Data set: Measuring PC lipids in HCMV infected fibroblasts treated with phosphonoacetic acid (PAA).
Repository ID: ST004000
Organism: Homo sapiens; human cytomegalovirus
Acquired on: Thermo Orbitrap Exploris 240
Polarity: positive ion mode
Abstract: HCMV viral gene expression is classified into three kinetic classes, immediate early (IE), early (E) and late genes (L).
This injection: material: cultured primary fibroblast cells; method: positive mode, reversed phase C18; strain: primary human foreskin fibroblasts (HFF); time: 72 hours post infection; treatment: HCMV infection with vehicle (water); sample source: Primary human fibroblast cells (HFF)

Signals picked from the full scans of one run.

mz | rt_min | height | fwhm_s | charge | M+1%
515.8910 | 10.89 | 1.0e5 | 13 | - | -
1504.0198 | 10.89 | 9.9e4 | 12 | - | -
808.7395 | 10.91 | 1.1e5 | 7 | - | -
660.6143 | 10.91 | 1.0e5 | 28 | - | -
907.2600 | 10.91 | 1.0e5 | 35 | - | -
1475.0680 | 10.92 | 3.6e5 | 11 | 1 | 81
1458.0399 | 10.92 | 1.5e5 | 8 | 1 | 77
1523.9873 | 10.92 | 7.8e4 | 5 | 1 | 90
1480.0230 | 10.94 | 2.6e5 | 9 | 1 | 59
1503.0095 | 10.94 | 9.2e4 | 11 | - | -
836.7706 | 10.94 | 7.8e4 | 6 | - | -
680.7029 | 10.94 | 7.4e4 | 29 | - | -
324.2466 | 10.94 | 7.1e4 | 13 | - | -
207.1856 | 10.96 | 7.2e4 | 14 | - | -
870.7390 | 10.97 | 1.3e5 | 13 | 1 | 59
872.6504 | 10.97 | 1.0e5 | 8 | - | -
425.4464 | 10.97 | 9.3e4 | 30 | - | -
424.8968 | 10.97 | 7.2e4 | 21 | - | -
838.7862 | 10.99 | 7.4e4 | 9 | - | -
1350.3715 | 11.00 | 7.6e5 | 5 | 1 | 119
700.6272 | 11.00 | 2.0e5 | 4 | - | -
760.8218 | 11.00 | 8.2e4 | 7 | - | -
536.1650 | 11.00 | 7.2e4 | 19 | - | -
792.7081 | 11.02 | 2.6e5 | 10 | 1 | 49
862.6470 | 11.02 | 7.8e4 | 13 | - | -
834.7542 | 11.05 | 1.1e5 | 8 | 1 | 82
908.2582 | 11.05 | 9.1e4 | 14 | - | -
862.7852 | 11.07 | 1.0e5 | 18 | - | -
561.4340 | 11.07 | 8.6e4 | 13 | - | -
496.4199 | 11.07 | 7.9e4 | 6 | - | -
444.4048 | 11.07 | 7.7e4 | 11 | - | -
206.1903 | 11.08 | 9.2e4 | 42 | - | -
221.1172 | 11.08 | 9.1e4 | 67 | - | -
533.4391 | 11.08 | 7.9e4 | 10 | - | -
691.4051 | 11.08 | 7.0e4 | 23 | - | -
780.7079 | 11.10 | 9.3e4 | 7 | - | -
468.3886 | 11.10 | 8.9e4 | 15 | - | -
733.4518 | 11.10 | 8.6e4 | 10 | - | -
438.3788 | 11.10 | 7.3e4 | 19 | - | -
779.5923 | 11.10 | 7.2e4 | 28 | - | -
251.1641 | 11.10 | 7.0e4 | 12 | - | -
210.2046 | 11.12 | 2.0e5 | 35 | - | -
874.7864 | 11.15 | 8.0e4 | 6 | - | -
590.4777 | 11.16 | 9.3e4 | 51 | - | -
311.2345 | 11.16 | 9.0e4 | 27 | - | -
424.8969 | 11.16 | 8.4e4 | 38 | - | -
626.2821 | 11.18 | 9.8e4 | 39 | - | -
872.6500 | 11.18 | 8.1e4 | 8 | - | -
687.2017 | 11.20 | 9.7e4 | 40 | - | -
592.4569 | 11.20 | 8.1e4 | 12 | - | -
852.8009 | 11.23 | 3.7e5 | 6 | 1 | 69
978.7894 | 11.23 | 1.3e5 | 7 | - | -
685.4352 | 11.23 | 8.3e4 | 43 | - | -
300.0722 | 11.23 | 8.2e4 | 29 | - | -
238.1671 | 11.23 | 7.9e4 | 23 | - | -
531.4620 | 11.23 | 7.5e4 | 20 | - | -
705.4202 | 11.23 | 6.9e4 | 8 | - | -
907.7281 | 11.25 | 8.6e5 | 5 | 1 | 74
768.7073 | 11.25 | 8.3e5 | 5 | 1 | 42
885.6728 | 11.25 | 6.9e5 | 6 | 1 | 80
810.7546 | 11.25 | 3.2e5 | 6 | 1 | 66
901.6468 | 11.25 | 3.1e5 | 5 | 1 | 75
838.7861 | 11.25 | 2.6e5 | 5 | 1 | 52
824.7699 | 11.25 | 2.2e5 | 5 | 1 | 64
591.4364 | 11.25 | 9.0e4 | 32 | - | -
217.1071 | 11.25 | 8.1e4 | 35 | - | -
612.1821 | 11.25 | 8.1e4 | 12 | - | -
806.7232 | 11.26 | 1.3e5 | 9 | 1 | 64
562.4017 | 11.26 | 9.3e4 | 38 | - | -
318.2444 | 11.26 | 8.5e4 | 30 | - | -
1424.3912 | 11.28 | 6.2e5 | 5 | 1 | 140
860.7709 | 11.28 | 1.1e5 | 16 | - | -
624.8466 | 11.28 | 1.0e5 | 14 | - | -
660.6143 | 11.28 | 7.0e4 | 7 | - | -
207.1857 | 11.28 | 6.9e4 | 12 | - | -
369.3516 | 11.29 | 4.0e5 | 6 | 1 | 22
818.7231 | 11.29 | 1.7e5 | 19 | 1 | 49
982.8198 | 11.29 | 9.2e4 | 20 | - | -
445.1199 | 11.31 | 7.2e4 | 11 | - | -
878.8166 | 11.34 | 8.3e5 | 8 | 1 | 59
836.7704 | 11.34 | 6.4e5 | 7 | 1 | 57
864.8010 | 11.34 | 4.8e5 | 8 | 1 | 73
850.7856 | 11.34 | 4.7e5 | 7 | 1 | 60
799.6783 | 11.34 | 2.3e5 | 5 | 1 | 48
718.8373 | 11.34 | 9.3e4 | 8 | - | -
251.1641 | 11.34 | 8.4e4 | 27 | - | -
282.2216 | 11.36 | 1.5e5 | 70 | - | -
868.7385 | 11.36 | 1.4e5 | 8 | - | -
258.1799 | 11.36 | 1.1e5 | 78 | - | -
590.4777 | 11.37 | 8.0e4 | 14 | - | -
844.7389 | 11.42 | 1.5e5 | 15 | 1 | 72
699.2561 | 11.42 | 1.0e5 | 24 | - | -
225.2091 | 11.42 | 9.5e4 | 24 | - | -
236.1726 | 11.42 | 8.2e4 | 24 | - | -
904.8323 | 11.44 | 8.0e5 | 10 | 1 | 61
876.8010 | 11.44 | 4.1e5 | 9 | 1 | 70
894.7542 | 11.44 | 1.8e5 | 9 | 1 | 72
978.8496 | 11.44 | 1.2e5 | 7 | - | -
928.8322 | 11.44 | 1.1e5 | 11 | - | -
517.4465 | 11.44 | 8.4e4 | 22 | - | -
